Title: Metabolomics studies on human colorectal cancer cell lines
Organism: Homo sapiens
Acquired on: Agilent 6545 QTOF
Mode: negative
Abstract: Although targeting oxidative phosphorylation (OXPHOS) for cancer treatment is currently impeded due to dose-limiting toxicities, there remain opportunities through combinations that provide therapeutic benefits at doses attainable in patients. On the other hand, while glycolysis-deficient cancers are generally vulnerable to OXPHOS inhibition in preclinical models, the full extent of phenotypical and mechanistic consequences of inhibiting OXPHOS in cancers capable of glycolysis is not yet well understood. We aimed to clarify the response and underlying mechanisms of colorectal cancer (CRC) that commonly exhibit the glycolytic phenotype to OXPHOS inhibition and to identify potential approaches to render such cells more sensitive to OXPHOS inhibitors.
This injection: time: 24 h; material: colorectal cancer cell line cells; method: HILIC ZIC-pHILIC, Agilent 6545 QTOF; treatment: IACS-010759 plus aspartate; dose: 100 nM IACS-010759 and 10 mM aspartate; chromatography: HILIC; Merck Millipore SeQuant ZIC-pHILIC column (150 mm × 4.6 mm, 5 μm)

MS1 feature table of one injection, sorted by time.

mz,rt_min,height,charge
694.187,16.74,3.2e3,1
195.067,16.76,4.4e3,-
344.999,16.76,2.1e3,-
267.072,16.76,2.0e3,-
195.051,16.77,8.5e3,-
265.082,16.78,6.2e3,1
111.001,16.78,3.1e3,-
247.446,16.78,2.0e3,-
417.095,16.79,8.9e3,-
115.016,16.79,8.5e3,-
368.130,16.79,4.1e3,-
86.011,16.79,3.8e3,-
219.051,16.79,2.1e3,-
366.130,16.80,6.6e3,-
180.951,16.81,4.1e3,-
548.187,16.81,2.8e3,-
280.036,16.82,4.9e3,-
133.014,16.82,3.5e3,-
60.994,16.83,7.7e3,-
288.070,16.83,4.1e3,-
61.004,16.83,3.9e3,-
449.105,16.83,2.5e3,-
118.952,16.85,3.6e3,-
280.054,16.85,2.6e3,-
603.985,16.85,2.3e3,-
174.951,16.86,6.7e3,-
327.112,16.86,3.7e3,-
427.122,16.87,2.4e3,-
157.014,16.87,2.1e3,-
122.998,16.88,9.1e3,-
152.027,16.88,4.5e3,-
179.072,16.88,2.4e3,-
180.967,16.88,2.0e3,-
534.158,16.89,3.5e3,1
152.012,16.90,7.5e3,-
101.037,16.90,2.3e3,-
373.081,16.91,2.6e3,-
695.242,16.91,2.4e3,-
351.093,16.92,5.4e3,-
122.967,16.92,2.2e3,-
